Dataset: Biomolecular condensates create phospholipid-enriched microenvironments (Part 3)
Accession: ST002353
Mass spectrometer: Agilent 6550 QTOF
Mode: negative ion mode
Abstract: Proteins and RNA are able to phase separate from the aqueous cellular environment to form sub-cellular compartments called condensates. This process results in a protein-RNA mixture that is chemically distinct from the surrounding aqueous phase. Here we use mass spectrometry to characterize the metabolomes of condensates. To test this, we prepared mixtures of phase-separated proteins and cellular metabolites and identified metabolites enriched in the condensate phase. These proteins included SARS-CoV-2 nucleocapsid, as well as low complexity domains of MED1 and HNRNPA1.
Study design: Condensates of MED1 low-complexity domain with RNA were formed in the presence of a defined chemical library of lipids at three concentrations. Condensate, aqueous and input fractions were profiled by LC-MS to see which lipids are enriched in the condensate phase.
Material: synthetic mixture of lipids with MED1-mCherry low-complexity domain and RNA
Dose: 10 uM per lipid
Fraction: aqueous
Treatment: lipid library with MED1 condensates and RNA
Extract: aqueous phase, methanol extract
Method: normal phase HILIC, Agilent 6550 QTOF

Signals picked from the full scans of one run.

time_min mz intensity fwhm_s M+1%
1.65 267.087 1.8e4 10 -
1.65 287.148 1.8e4 8 -
1.68 282.040 3.2e4 14 -
1.68 395.142 2.9e4 10 -
1.72 319.102 4.3e4 6 -
1.72 261.072 2.8e4 33 -
1.75 233.077 4.4e4 53 -
1.78 379.076 3.8e4 7 -
1.83 319.105 3.5e4 14 -
1.83 252.942 3.4e4 9 -
1.85 189.040 4.6e4 31 -
1.85 276.932 4.3e4 10 -
1.85 185.046 2.7e4 10 -
1.85 303.108 2.6e4 20 -
1.85 317.123 2.4e4 19 -
1.86 311.912 4.7e4 11 -
1.88 232.925 4.4e4 21 -
1.88 288.909 4.3e4 22 -
1.88 301.092 2.4e4 10 -
1.90 289.255 3.7e4 6 -
1.92 493.078 4.6e4 18 -
1.92 379.066 2.7e4 8 -
1.92 198.992 2.4e4 5 -
1.93 333.039 2.7e4 8 -
1.95 257.103 4.6e4 23 -
1.95 243.087 3.9e4 41 -
1.95 227.093 3.6e4 17 -
1.95 132.954 3.3e4 17 -
1.95 403.062 3.2e4 12 -
1.95 275.114 3.0e4 26 -
1.95 235.005 2.7e4 16 -
1.95 167.003 2.5e4 12 -
1.95 335.043 2.3e4 6 -
1.95 371.162 2.1e4 13 -
1.96 201.077 4.3e4 22 -
1.96 329.152 4.2e4 25 -
1.96 252.016 4.0e4 35 -
1.96 340.046 3.7e4 38 -
1.96 229.071 3.6e4 24 -
1.96 199.061 3.2e4 18 -
1.96 197.013 3.1e4 11 -
1.96 298.035 2.4e4 8 -
1.96 285.097 2.4e4 10 -
1.96 331.145 2.4e4 13 -
1.98 182.998 4.0e4 18 -
1.98 259.117 3.4e4 21 -
1.98 358.054 3.3e4 46 -
1.98 229.108 3.1e4 17 -
1.98 342.023 2.8e4 5 -
1.98 271.118 2.6e4 17 -
1.98 255.039 2.5e4 12 -
1.98 325.044 2.4e4 33 -
1.98 248.020 2.1e4 5 -
2.00 261.097 4.1e4 28 -
2.00 231.018 3.9e4 28 -
2.00 229.067 3.5e4 19 -
2.00 68.996 2.7e4 18 -
2.00 249.979 2.7e4 31 -
2.00 239.128 2.2e4 14 -
2.01 96.960 3.1e4 15 -
2.01 127.040 2.9e4 32 -
2.01 298.062 2.6e4 13 -
2.01 315.144 2.1e4 6 -
2.03 281.053 4.6e4 29 -
2.03 239.051 3.9e4 32 -
2.03 191.017 2.6e4 13 -
2.05 365.210 2.5e4 20 -
2.05 346.159 2.5e4 52 -
2.05 222.950 2.3e4 13 -
2.06 313.909 4.1e4 20 -
2.06 228.161 3.5e4 32 -
2.06 280.151 3.2e4 21 -
2.06 328.168 2.9e4 54 -
2.06 276.932 2.7e4 18 -
2.06 329.233 2.3e4 12 -
2.06 159.066 2.0e4 8 -
2.06 340.003 1.9e4 20 -
2.06 274.059 1.9e4 8 -
2.10 198.955 3.8e4 20 -
2.10 311.912 3.5e4 19 -
2.10 329.922 2.8e4 19 -
2.10 252.942 2.5e4 17 -
2.10 343.005 1.9e4 20 -
2.11 353.174 1.8e4 12 -
2.13 316.044 2.9e4 36 -
2.15 120.972 4.4e4 13 -
2.21 414.097 1.8e4 21 -
2.21 307.033 1.7e4 7 -
2.23 314.068 2.1e4 13 -
2.26 389.191 2.2e4 27 -
2.29 314.065 1.8e4 15 -
2.33 218.942 2.5e4 29 -
2.33 89.970 2.2e4 38 -
2.35 142.973 4.4e4 46 -
2.35 87.973 3.0e4 44 -
2.36 301.068 3.1e4 20 -
2.36 195.977 2.6e4 42 -
2.36 239.042 2.4e4 8 -
2.36 307.035 1.5e4 17 -
2.38 261.134 4.5e4 23 -
